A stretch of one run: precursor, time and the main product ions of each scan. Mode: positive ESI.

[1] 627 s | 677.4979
ms2 = [(119.0893, 9), (162.1325, 9), (184.8778, 8), (453.3522, 8), (467.3832, 8), (551.3477, 10), (675.4359, 9), (675.4761, 10), (675.5217, 10), (677.4942, 100)]

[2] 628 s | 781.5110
ms2 = [(285.2437, 5), (335.2201, 4), (447.2885, 3), (469.2753, 18), (470.2799, 7), (471.2859, 3), (553.2990, 9), (778.5626, 3), (779.5083, 3), (781.5054, 100)]

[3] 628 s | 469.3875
ms2 = [(172.1150, 7), (254.2091, 5), (427.2802, 7), (429.2770, 5), (466.3155, 8), (466.5363, 11), (466.8250, 5), (467.3822, 8), (467.5349, 13), (469.3849, 100)]

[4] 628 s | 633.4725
ms2 = [(158.9620, 13), (226.9504, 26), (362.9247, 13), (430.9116, 9), (508.3409, 7), (569.3208, 6), (615.4521, 8), (630.4069, 6), (631.3744, 8), (633.4698, 100)]

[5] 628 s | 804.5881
ms2 = [(301.0900, 21), (313.2716, 23), (497.3084, 60), (569.3301, 46), (583.3403, 15), (591.4971, 15), (611.3739, 17), (721.4496, 100), (722.4531, 21), (791.5239, 23)]

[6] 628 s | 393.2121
ms2 = [(149.0206, 8), (172.1161, 7), (185.0242, 7), (185.1243, 7), (213.7998, 7), (312.7441, 8), (336.9734, 9), (390.2551, 10), (391.1967, 8), (393.2076, 100)]

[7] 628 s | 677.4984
ms2 = [(270.9715, 9), (299.1247, 9), (307.2969, 7), (313.2710, 7), (552.4167, 7), (613.3419, 9), (673.5303, 7), (674.9251, 7), (675.3976, 10), (677.4957, 100)]

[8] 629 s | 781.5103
ms2 = [(211.2048, 4), (243.0844, 2), (335.2161, 4), (469.2773, 16), (470.2779, 4), (553.2960, 3), (554.2974, 2), (651.4125, 4), (779.5192, 2), (781.5070, 100)]

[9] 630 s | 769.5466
ms2 = [(229.1409, 45), (313.2727, 100), (314.2802, 22), (351.2508, 26), (467.3721, 31), (468.3735, 17), (507.4051, 50), (589.4809, 28), (766.5403, 18), (767.5289, 19)]

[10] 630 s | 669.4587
ms2 = [(96.0921, 11), (269.1755, 12), (311.2883, 24), (313.2738, 100), (413.2242, 13), (507.4025, 63), (508.4076, 31), (651.4432, 14), (652.4545, 12), (666.4694, 12)]

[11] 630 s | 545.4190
ms2 = [(121.0254, 7), (276.1348, 6), (345.2229, 6), (379.2743, 6), (419.2763, 7), (420.2811, 7), (481.2529, 10), (540.4192, 6), (543.4216, 6), (545.4158, 100)]

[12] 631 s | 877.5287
ms2 = [(299.0687, 23), (339.1913, 18), (497.3061, 21), (553.2972, 50), (721.4482, 24), (809.5350, 100), (810.5401, 29), (811.5463, 20), (831.5144, 37), (832.5208, 40)]

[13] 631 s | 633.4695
ms2 = [(159.9742, 7), (226.9496, 15), (244.1383, 7), (362.9262, 12), (430.9110, 18), (498.8959, 8), (630.4542, 9), (631.2739, 7), (631.5305, 7), (633.4710, 100)]

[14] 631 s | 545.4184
ms2 = [(177.1166, 6), (214.1581, 7), (293.1338, 8), (357.2547, 6), (452.2486, 6), (481.2724, 10), (542.5179, 5), (543.3179, 11), (543.3801, 7), (545.4165, 100)]

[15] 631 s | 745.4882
ms2 = [(173.1567, 9), (226.9504, 21), (313.2761, 9), (340.9628, 9), (351.2373, 8), (459.2695, 8), (467.2592, 18), (493.2908, 8), (742.4810, 9), (745.4847, 100)]

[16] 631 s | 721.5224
ms2 = [(327.2932, 6), (422.2455, 6), (467.2814, 7), (561.4510, 9), (718.4866, 11), (718.8192, 20), (719.3967, 8), (719.4670, 13), (719.8141, 9), (721.5193, 100)]

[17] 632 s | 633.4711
ms2 = [(112.1212, 5), (158.9643, 10), (177.0586, 5), (226.9486, 20), (227.9498, 5), (294.9320, 6), (362.9236, 11), (431.9186, 7), (492.9874, 5), (633.4716, 100)]

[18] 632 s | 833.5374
ms2 = [(158.9625, 29), (226.9506, 37), (331.1901, 17), (367.2441, 14), (525.3357, 27), (566.8851, 15), (587.4669, 25), (650.9593, 17), (663.4150, 25), (833.5329, 100)]

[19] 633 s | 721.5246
ms2 = [(148.0923, 10), (227.9529, 8), (296.1907, 8), (447.8965, 18), (469.2830, 11), (717.4076, 11), (718.8069, 20), (719.4670, 16), (719.8192, 11), (721.5215, 100)]

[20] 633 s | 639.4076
ms2 = [(174.0876, 10), (255.2385, 17), (283.2578, 13), (352.9063, 9), (453.2482, 9), (459.7306, 9), (463.7792, 9), (479.3608, 11), (623.5156, 10), (639.4083, 100)]

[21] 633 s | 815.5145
ms2 = [(184.8894, 13), (377.2587, 15), (533.2699, 20), (631.4631, 13), (745.4963, 25), (746.4780, 20), (811.5354, 13), (812.5353, 20), (813.5071, 74), (815.5104, 100)]

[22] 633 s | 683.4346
ms2 = [(101.1098, 8), (165.0928, 7), (200.9635, 7), (226.9465, 8), (297.2909, 7), (305.1775, 7), (550.4420, 7), (617.5125, 10), (679.5482, 9), (683.4354, 100)]

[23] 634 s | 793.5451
ms2 = [(226.9529, 1), (313.2741, 2), (497.3091, 13), (498.3134, 4), (499.3170, 1), (537.3033, 5), (538.3066, 1), (631.4869, 1), (791.5267, 3), (793.5442, 100)]

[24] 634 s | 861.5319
ms2 = [(441.2973, 24), (442.3035, 11), (497.3036, 15), (522.5880, 11), (793.5430, 100), (794.5454, 58), (795.5496, 13), (816.5341, 9), (859.5372, 29), (861.5286, 10)]

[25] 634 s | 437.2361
ms2 = [(129.0741, 7), (167.0390, 8), (282.1118, 7), (361.1924, 8), (368.1679, 7), (389.2866, 7), (396.1785, 8), (406.2325, 11), (435.1107, 7), (437.2356, 100)]

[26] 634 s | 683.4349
ms2 = [(244.1669, 12), (340.3578, 9), (396.2418, 8), (573.2809, 9), (614.5358, 9), (646.4150, 8), (679.5096, 9), (680.5097, 15), (681.4536, 12), (683.4317, 100)]

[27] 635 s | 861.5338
ms2 = [(441.2975, 64), (442.2998, 20), (497.3047, 10), (498.3134, 11), (522.5931, 14), (793.5452, 100), (794.5457, 68), (795.5473, 24), (815.5245, 15), (859.5319, 26)]

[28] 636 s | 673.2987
ms2 = [(156.0779, 39), (264.1739, 33), (285.2411, 56), (320.8539, 36), (401.9323, 36), (537.2229, 34), (669.4202, 66), (671.3947, 99), (671.5117, 100), (673.2983, 67)]

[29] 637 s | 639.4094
ms2 = [(226.9486, 13), (283.2704, 12), (470.2797, 9), (569.3098, 12), (621.3891, 9), (636.4820, 15), (637.3106, 11), (637.3973, 10), (637.4692, 12), (639.4053, 100)]

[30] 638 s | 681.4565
ms2 = [(226.9598, 17), (362.9372, 9), (453.2451, 16), (469.2810, 13), (470.2936, 10), (613.3478, 13), (677.4958, 34), (678.4962, 41), (679.5062, 26), (681.4563, 100)]

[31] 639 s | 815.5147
ms2 = [(135.1079, 11), (158.9695, 11), (226.9525, 18), (467.2597, 11), (745.4837, 59), (746.4818, 27), (747.4938, 18), (812.6400, 15), (813.5089, 11), (815.5140, 100)]

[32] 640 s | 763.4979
ms2 = [(158.9645, 2), (203.1213, 2), (430.9073, 3), (467.2645, 4), (479.2605, 3), (509.1982, 5), (535.2853, 7), (536.2822, 4), (761.5214, 3), (763.4987, 100)]

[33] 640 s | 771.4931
ms2 = [(158.9628, 10), (226.9518, 18), (355.2838, 8), (362.9225, 11), (430.9154, 11), (493.2761, 13), (498.8936, 18), (566.8895, 12), (769.4763, 8), (771.4951, 100)]

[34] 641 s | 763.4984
ms2 = [(226.9480, 5), (282.2811, 4), (319.2361, 5), (479.2559, 6), (487.3041, 4), (535.2865, 9), (632.3317, 4), (761.3931, 4), (761.4402, 5), (763.4962, 100)]

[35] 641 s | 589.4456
ms2 = [(125.0704, 3), (156.0767, 5), (173.0807, 6), (188.0621, 3), (215.0880, 4), (317.2533, 3), (525.2791, 4), (587.4010, 4), (587.4709, 4), (589.4426, 100)]

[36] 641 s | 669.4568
ms2 = [(283.2652, 7), (285.2429, 8), (311.2984, 6), (441.2514, 13), (442.2447, 8), (469.2764, 25), (470.2834, 7), (667.4031, 11), (667.4695, 9), (669.4552, 100)]

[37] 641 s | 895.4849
ms2 = [(270.9863, 25), (441.2987, 22), (480.5497, 39), (583.2525, 50), (655.2747, 28), (711.3317, 35), (766.3822, 22), (795.3900, 24), (807.3925, 59), (895.4804, 100)]

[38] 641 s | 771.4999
ms2 = [(158.9655, 14), (226.9517, 24), (362.9268, 9), (377.2229, 9), (430.9123, 13), (493.2772, 17), (494.2782, 8), (498.9037, 18), (566.8947, 12), (771.4965, 100)]

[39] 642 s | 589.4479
ms2 = [(156.0755, 4), (173.0146, 4), (173.0798, 8), (215.0911, 4), (243.1175, 4), (337.1602, 4), (463.3008, 3), (515.3428, 4), (587.4620, 8), (589.4430, 100)]

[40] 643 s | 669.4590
ms2 = [(309.2766, 8), (311.2974, 10), (362.9354, 9), (430.9095, 15), (441.2483, 18), (469.2812, 24), (470.2961, 10), (666.4766, 9), (667.3967, 21), (669.4534, 100)]

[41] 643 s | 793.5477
ms2 = [(317.2104, 12), (376.2406, 5), (441.2937, 8), (497.3078, 30), (535.2862, 6), (536.2933, 5), (682.4279, 5), (727.4507, 6), (791.5270, 100), (793.5371, 44)]

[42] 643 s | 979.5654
ms2 = [(226.9504, 9), (421.1379, 6), (560.5017, 10), (561.5026, 7), (632.3278, 8), (807.4020, 6), (911.5680, 100), (912.5672, 55), (913.5773, 22), (914.5889, 14)]

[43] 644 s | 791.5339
ms2 = [(243.0869, 2), (313.2716, 4), (317.2086, 10), (318.2106, 3), (497.3090, 19), (498.3139, 10), (535.2898, 11), (536.2946, 2), (629.4695, 2), (791.5256, 100)]

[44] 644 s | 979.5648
ms2 = [(421.1274, 5), (560.5093, 9), (631.3266, 7), (632.3250, 5), (683.3586, 6), (907.5349, 5), (911.5701, 100), (912.5688, 52), (913.5786, 16), (979.5557, 7)]

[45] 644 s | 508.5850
ms2 = [(142.0578, 6), (200.8749, 7), (207.0347, 6), (284.3263, 8), (427.2048, 6), (441.2948, 23), (442.2991, 9), (467.2535, 6), (471.1030, 5), (508.5816, 100)]

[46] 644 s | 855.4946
ms2 = [(339.1951, 3), (441.2968, 100), (442.2979, 15), (443.2977, 5), (497.3049, 4), (611.4601, 5), (629.4731, 8), (791.5256, 18), (792.5274, 5), (855.4920, 7)]

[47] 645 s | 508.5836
ms2 = [(166.0931, 6), (226.9647, 6), (285.8147, 6), (324.8277, 6), (441.2974, 18), (451.8242, 7), (474.3077, 6), (497.3726, 6), (506.7877, 7), (508.5791, 100)]

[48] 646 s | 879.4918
ms2 = [(229.0947, 10), (270.9794, 11), (457.2701, 13), (547.2701, 12), (583.2523, 29), (584.2556, 11), (623.2424, 20), (825.5347, 25), (853.5345, 12), (879.4871, 100)]

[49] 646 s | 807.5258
ms2 = [(203.0579, 7), (226.9521, 13), (313.2824, 11), (391.2770, 8), (497.3054, 18), (522.5848, 7), (679.4203, 11), (805.4619, 7), (805.5117, 15), (807.5231, 100)]

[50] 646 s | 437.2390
ms2 = [(204.0939, 12), (206.0856, 11), (277.3353, 11), (320.1402, 12), (372.1734, 12), (434.2820, 16), (434.3283, 12), (435.2289, 19), (435.2887, 11), (437.2364, 100)]

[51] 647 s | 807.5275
ms2 = [(175.0648, 7), (264.9237, 7), (497.3071, 23), (498.3073, 12), (499.3050, 7), (519.4036, 9), (551.2891, 10), (803.4805, 11), (805.5047, 14), (807.5204, 100)]

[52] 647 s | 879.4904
ms2 = [(457.2697, 6), (458.2667, 7), (575.2735, 5), (583.2477, 22), (623.2429, 5), (811.5267, 5), (825.5326, 24), (875.5806, 7), (877.6094, 6), (879.4841, 100)]

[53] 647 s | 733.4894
ms2 = [(158.9622, 8), (185.0403, 9), (226.9518, 14), (455.2605, 12), (469.2869, 8), (505.2723, 11), (506.3045, 9), (519.2946, 9), (729.4614, 8), (733.4847, 100)]

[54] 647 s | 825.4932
ms2 = [(199.0635, 5), (315.1927, 6), (533.2673, 11), (534.2723, 7), (789.5127, 100), (790.5174, 41), (791.5158, 15), (821.4921, 7), (823.5506, 6), (825.4900, 54)]

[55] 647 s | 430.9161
ms2 = [(150.0983, 12), (158.9650, 18), (226.9505, 100), (265.9642, 12), (389.1668, 11), (417.2107, 10), (428.3044, 10), (429.1714, 19), (429.2507, 15), (429.3158, 21)]

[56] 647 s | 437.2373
ms2 = [(141.0946, 6), (149.0253, 8), (175.0385, 7), (185.8910, 7), (236.9912, 7), (300.9751, 7), (315.1608, 12), (320.8518, 7), (435.3050, 7), (437.2370, 100)]

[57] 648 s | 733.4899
ms2 = [(158.9621, 5), (203.0498, 5), (226.9502, 8), (230.2043, 5), (285.2466, 7), (441.2858, 6), (455.2666, 8), (469.2801, 12), (505.2760, 12), (733.4858, 100)]

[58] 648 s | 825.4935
ms2 = [(97.1028, 9), (226.9597, 10), (441.2980, 8), (534.2784, 15), (789.5126, 100), (790.5143, 62), (791.5134, 30), (821.5031, 11), (823.5597, 10), (825.4908, 82)]

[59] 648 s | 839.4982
ms2 = [(226.9494, 25), (430.9172, 19), (525.3403, 16), (613.4775, 70), (614.4868, 24), (771.4944, 23), (835.5436, 41), (836.5522, 25), (837.5657, 31), (839.4966, 100)]

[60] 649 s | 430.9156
ms2 = [(149.0253, 11), (152.9096, 11), (158.9651, 19), (226.9515, 100), (289.1747, 12), (395.2383, 11), (415.2642, 15), (416.2561, 11), (427.2508, 11), (429.3173, 32)]

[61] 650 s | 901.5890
ms2 = [(313.2829, 34), (362.9325, 26), (480.5483, 51), (561.2507, 38), (573.2441, 40), (622.2802, 36), (623.2859, 83), (624.2898, 38), (898.4994, 28), (901.5831, 100)]

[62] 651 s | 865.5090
ms2 = [(441.3009, 5), (519.2963, 23), (520.2954, 6), (797.5179, 100), (798.5214, 47), (799.5233, 18), (800.5290, 4), (819.4962, 9), (820.5081, 4), (821.5034, 3)]

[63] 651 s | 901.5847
ms2 = [(488.2871, 27), (561.2500, 37), (563.2664, 25), (622.2809, 29), (623.2856, 76), (624.2874, 39), (625.3004, 24), (797.5161, 57), (897.4835, 29), (901.5820, 100)]

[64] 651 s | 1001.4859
ms2 = [(158.9605, 11), (323.1960, 14), (519.2950, 22), (559.2870, 17), (583.5114, 14), (797.5163, 100), (798.5212, 36), (799.5249, 17), (819.5010, 12), (955.4738, 18)]

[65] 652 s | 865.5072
ms2 = [(323.1978, 4), (519.2941, 22), (520.2886, 5), (559.2824, 3), (797.5146, 100), (798.5190, 44), (799.5211, 14), (800.5204, 3), (819.4957, 4), (865.5123, 5)]

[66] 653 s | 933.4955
ms2 = [(265.2252, 4), (519.2881, 18), (519.3729, 5), (520.2937, 9), (655.3506, 4), (797.5145, 100), (798.5156, 56), (799.5262, 11), (800.5260, 4), (801.5242, 5)]

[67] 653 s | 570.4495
ms2 = [(111.0847, 24), (179.1077, 21), (294.9392, 24), (318.3350, 28), (333.2221, 21), (362.9307, 39), (363.9336, 21), (568.3255, 22), (568.6082, 30), (570.4436, 100)]

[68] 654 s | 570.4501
ms2 = [(156.0926, 20), (158.9691, 18), (217.1204, 20), (226.9499, 17), (362.9265, 21), (436.9560, 17), (447.2066, 19), (486.2117, 18), (568.3353, 17), (570.4449, 100)]

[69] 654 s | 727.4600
ms2 = [(158.9630, 7), (309.2045, 7), (321.0210, 8), (657.3594, 9), (659.3761, 8), (685.4301, 15), (686.4510, 8), (687.4399, 8), (725.5287, 7), (727.4568, 100)]

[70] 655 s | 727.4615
ms2 = [(226.9458, 14), (320.8654, 15), (456.8345, 12), (685.4358, 35), (686.4379, 25), (687.4439, 17), (723.4822, 23), (724.4990, 13), (724.5641, 14), (727.4598, 100)]

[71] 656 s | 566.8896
ms2 = [(142.9408, 23), (158.9641, 64), (226.9496, 100), (291.2468, 21), (294.9431, 34), (362.9284, 85), (430.9170, 38), (431.9122, 30), (564.6006, 21), (565.3348, 21)]

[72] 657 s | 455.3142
ms2 = [(151.1391, 5), (198.2146, 5), (243.9397, 8), (386.9774, 6), (389.1918, 5), (419.2017, 5), (436.4973, 5), (452.3084, 6), (452.8205, 7), (455.3137, 100)]

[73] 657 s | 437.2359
ms2 = [(127.1508, 6), (165.0135, 7), (178.1616, 6), (252.8758, 10), (301.1717, 10), (322.1525, 6), (371.1598, 9), (403.7434, 6), (434.2934, 12), (437.2368, 100)]

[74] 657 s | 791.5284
ms2 = [(185.1384, 10), (226.9536, 15), (441.2453, 28), (442.2419, 10), (721.4853, 100), (722.4856, 54), (723.4893, 17), (789.4076, 10), (789.4927, 9), (791.5275, 40)]

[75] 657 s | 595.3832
ms2 = [(174.0840, 12), (216.9273, 12), (274.1418, 12), (462.4477, 13), (525.2849, 25), (526.2798, 12), (593.3246, 12), (593.4408, 14), (593.4769, 14), (595.3799, 100)]

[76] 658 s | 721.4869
ms2 = [(226.9522, 2), (243.0813, 2), (338.2769, 2), (441.2454, 10), (442.2497, 4), (521.3084, 6), (522.3090, 3), (718.8086, 2), (719.8116, 2), (721.4854, 100)]

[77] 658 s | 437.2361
ms2 = [(131.0706, 7), (136.0947, 8), (144.1052, 6), (150.0257, 6), (160.2034, 6), (252.8791, 7), (388.8502, 8), (434.2935, 15), (434.3383, 8), (437.2354, 100)]

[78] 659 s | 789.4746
ms2 = [(226.9545, 19), (281.0696, 11), (441.2335, 13), (442.2466, 12), (721.4846, 100), (722.4836, 44), (785.5102, 11), (786.5078, 15), (787.4460, 14), (787.6165, 12)]

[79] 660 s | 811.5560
ms2 = [(181.0457, 11), (301.0892, 29), (373.1097, 16), (374.1165, 11), (385.1824, 10), (457.2082, 12), (497.3082, 17), (569.3322, 23), (639.4167, 14), (811.5560, 100)]

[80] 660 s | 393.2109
ms2 = [(150.0285, 5), (159.1077, 5), (184.8925, 8), (283.1153, 6), (355.2243, 6), (385.7502, 6), (390.2301, 6), (390.2703, 7), (391.2555, 6), (393.2100, 100)]

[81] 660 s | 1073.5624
ms2 = [(455.3047, 4), (659.3643, 10), (775.5291, 5), (899.0238, 4), (936.3165, 5), (937.5845, 100), (938.5904, 70), (939.5919, 24), (940.5984, 13), (1027.5724, 7)]

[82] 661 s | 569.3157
ms2 = [(158.9664, 9), (232.9699, 8), (250.1189, 9), (428.1956, 8), (464.4744, 8), (473.4921, 8), (497.4290, 13), (511.2797, 9), (567.3688, 9), (569.3164, 100)]

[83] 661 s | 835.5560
ms2 = [(226.9557, 2), (313.2700, 1), (361.2294, 1), (508.4156, 2), (571.8232, 1), (579.3156, 5), (580.3093, 2), (737.4864, 2), (833.5658, 2), (835.5534, 100)]

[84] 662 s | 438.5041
ms2 = [(121.0978, 5), (165.1745, 5), (214.2534, 5), (242.2831, 6), (243.2875, 4), (272.0114, 5), (370.1512, 4), (370.9938, 5), (381.1561, 4), (438.5047, 100)]

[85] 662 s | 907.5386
ms2 = [(539.2559, 11), (567.3456, 19), (835.5504, 36), (835.6268, 11), (836.5532, 26), (837.5629, 13), (903.5736, 40), (904.5776, 26), (905.6931, 11), (907.5363, 100)]

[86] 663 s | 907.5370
ms2 = [(226.9471, 19), (567.3334, 23), (835.5466, 35), (836.5517, 44), (837.5562, 15), (903.5672, 46), (904.5578, 16), (904.6634, 17), (905.5707, 30), (907.5295, 100)]

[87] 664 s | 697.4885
ms2 = [(149.0615, 7), (158.9652, 6), (226.9527, 9), (311.2923, 7), (362.9273, 9), (430.9180, 7), (442.2499, 6), (607.4500, 6), (695.4047, 7), (697.4811, 100)]

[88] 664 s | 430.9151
ms2 = [(149.0079, 7), (149.0219, 9), (158.9616, 11), (167.0404, 7), (182.8973, 8), (226.9507, 100), (265.9637, 7), (311.2925, 7), (415.2461, 11), (429.3271, 21)]

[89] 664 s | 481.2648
ms2 = [(159.1266, 6), (226.9405, 6), (256.3031, 6), (277.9151, 6), (441.2943, 38), (442.2972, 11), (472.4329, 7), (478.2859, 7), (479.3206, 10), (481.2604, 100)]

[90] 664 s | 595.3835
ms2 = [(243.1218, 16), (263.1581, 10), (282.3071, 10), (319.1475, 10), (320.8581, 12), (525.2883, 27), (526.3067, 17), (592.4653, 13), (593.4998, 12), (595.3774, 100)]

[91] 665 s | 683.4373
ms2 = [(171.0679, 10), (227.9576, 7), (297.2755, 10), (353.3232, 8), (613.3438, 11), (650.9152, 8), (670.5371, 11), (681.3993, 11), (681.4359, 15), (683.4329, 100)]

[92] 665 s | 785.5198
ms2 = [(226.9541, 55), (313.2697, 44), (315.3205, 44), (477.2442, 51), (515.8912, 49), (533.2728, 100), (721.5244, 65), (782.5313, 49), (783.5464, 67), (785.5092, 92)]

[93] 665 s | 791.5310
ms2 = [(497.3060, 10), (533.2730, 18), (721.4859, 6), (722.4941, 6), (727.4750, 9), (728.4658, 6), (758.2090, 5), (787.4996, 7), (788.6558, 6), (789.5071, 100)]

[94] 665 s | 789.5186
ms2 = [(314.2768, 1), (477.2444, 3), (495.2903, 2), (497.3091, 2), (533.2701, 4), (534.2748, 3), (535.2744, 2), (721.4915, 1), (785.5182, 2), (789.5104, 100)]

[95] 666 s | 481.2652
ms2 = [(156.0942, 6), (228.2668, 10), (242.2839, 8), (308.1926, 6), (333.2135, 6), (363.2530, 6), (441.2928, 17), (442.2954, 8), (478.2664, 6), (481.2603, 100)]

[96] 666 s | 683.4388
ms2 = [(107.9674, 6), (173.1165, 6), (177.0918, 6), (297.3060, 7), (576.3861, 8), (613.3458, 9), (618.4776, 7), (680.3707, 7), (680.4613, 7), (683.4322, 100)]

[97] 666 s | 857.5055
ms2 = [(226.9523, 8), (438.5008, 12), (439.5031, 9), (441.2990, 15), (629.4811, 8), (789.5100, 100), (790.5125, 41), (791.5193, 14), (811.4956, 7), (854.5613, 7)]

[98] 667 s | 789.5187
ms2 = [(313.2738, 1), (477.2421, 1), (495.2924, 1), (496.2911, 1), (497.3154, 1), (533.2729, 5), (534.2715, 1), (535.2889, 1), (785.4686, 1), (789.5125, 100)]

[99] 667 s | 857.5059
ms2 = [(226.9524, 7), (438.4994, 19), (441.2968, 24), (442.3065, 8), (533.2717, 8), (789.5100, 100), (790.5162, 28), (791.5131, 15), (811.4902, 8), (855.6262, 9)]

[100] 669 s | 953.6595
ms2 = [(299.0734, 14), (469.2888, 21), (509.2616, 18), (747.5004, 100), (748.5013, 49), (749.5183, 27), (769.4819, 14), (770.5043, 18), (905.4573, 13), (953.6554, 65)]

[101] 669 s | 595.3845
ms2 = [(226.9463, 11), (264.2693, 9), (265.9635, 9), (294.9391, 8), (525.2848, 20), (526.2830, 11), (592.4151, 8), (593.3389, 18), (593.4115, 13), (595.3802, 100)]

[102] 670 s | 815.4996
ms2 = [(259.0809, 3), (469.2773, 14), (470.2851, 4), (519.2961, 9), (747.5033, 100), (748.5052, 40), (749.5109, 11), (750.5024, 3), (769.4829, 4), (815.5101, 11)]

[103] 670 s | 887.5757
ms2 = [(533.2449, 7), (591.2621, 9), (608.2589, 10), (609.2725, 25), (610.2750, 11), (747.5035, 30), (748.5065, 28), (749.5113, 9), (885.5580, 51), (887.5684, 100)]

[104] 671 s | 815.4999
ms2 = [(285.2507, 4), (469.2753, 9), (519.2885, 12), (747.5024, 100), (747.5977, 5), (748.5048, 51), (749.5085, 14), (750.5199, 4), (769.4863, 5), (813.6508, 4)]

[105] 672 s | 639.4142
ms2 = [(285.2654, 8), (298.3112, 7), (313.1292, 8), (387.2282, 7), (407.2754, 8), (572.4937, 7), (620.6897, 7), (622.4803, 7), (637.1443, 8), (639.4050, 100)]

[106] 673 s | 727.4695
ms2 = [(121.0998, 14), (285.2414, 55), (286.2465, 23), (335.2555, 38), (545.4572, 18), (546.4578, 15), (563.4648, 26), (564.4654, 15), (689.4944, 20), (727.4587, 100)]

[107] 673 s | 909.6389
ms2 = [(495.5671, 27), (537.2252, 16), (555.2380, 22), (747.4961, 21), (771.4973, 42), (772.5023, 18), (905.6749, 20), (907.5300, 36), (907.6859, 17), (909.6257, 100)]

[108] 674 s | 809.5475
ms2 = [(285.2417, 8), (313.2724, 9), (469.2735, 8), (497.3137, 9), (532.3539, 9), (747.5015, 100), (748.4985, 10), (805.5232, 8), (807.5281, 18), (809.5373, 32)]

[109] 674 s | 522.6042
ms2 = [(175.1159, 2), (270.3127, 4), (388.8494, 3), (411.1860, 2), (447.5256, 2), (455.3152, 2), (490.4518, 3), (494.8514, 2), (520.5833, 4), (522.5967, 100)]

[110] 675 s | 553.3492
ms2 = [(122.0967, 13), (312.2893, 20), (441.2173, 15), (497.2785, 100), (498.2799, 41), (499.2844, 15), (550.6222, 33), (551.3538, 95), (551.4922, 18), (551.6282, 26)]

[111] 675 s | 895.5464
ms2 = [(122.1033, 7), (270.9862, 7), (541.2201, 100), (542.2255, 44), (543.2248, 15), (618.2365, 10), (623.2825, 12), (891.6090, 7), (892.6774, 9), (895.5349, 51)]

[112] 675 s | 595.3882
ms2 = [(282.3123, 11), (425.1811, 10), (497.2784, 32), (498.2860, 14), (499.2960, 10), (525.2848, 20), (533.3552, 8), (553.3399, 9), (592.4171, 12), (595.3804, 100)]

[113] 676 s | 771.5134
ms2 = [(311.2591, 15), (313.2751, 18), (495.2937, 46), (496.2982, 17), (497.3073, 100), (498.3107, 15), (515.2596, 45), (516.2668, 13), (519.2919, 38), (768.5394, 14)]

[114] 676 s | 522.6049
ms2 = [(248.0804, 3), (270.3110, 3), (282.3221, 3), (320.8676, 4), (332.1663, 3), (400.1345, 3), (455.3164, 3), (520.4130, 3), (520.4511, 4), (522.5978, 100)]

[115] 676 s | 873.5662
ms2 = [(226.9502, 11), (441.2988, 10), (455.3115, 15), (535.2322, 65), (536.2361, 24), (594.2475, 29), (595.2523, 100), (596.2526, 35), (803.5330, 9), (871.6636, 10)]

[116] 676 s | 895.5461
ms2 = [(226.9501, 7), (541.2206, 100), (541.3518, 7), (542.2231, 45), (543.2236, 9), (544.2098, 7), (617.2277, 7), (623.2770, 10), (655.2658, 8), (891.6303, 9)]

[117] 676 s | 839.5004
ms2 = [(226.9549, 12), (259.0796, 12), (313.2781, 10), (495.2989, 11), (771.4949, 54), (772.5023, 32), (773.5160, 100), (774.5166, 38), (795.5170, 13), (837.5668, 16)]

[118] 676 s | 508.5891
ms2 = [(123.0790, 39), (256.2660, 43), (270.3173, 35), (420.2437, 37), (437.2332, 40), (438.2471, 82), (441.2938, 67), (441.3369, 37), (469.3253, 100), (469.4070, 35)]

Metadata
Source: Cyanobacteria
Mass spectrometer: maXis
Preparation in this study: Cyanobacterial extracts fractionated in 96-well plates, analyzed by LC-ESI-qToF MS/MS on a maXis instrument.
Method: LC-ESI-qToF MS/MS, maXis
Title: Cyanobacteria
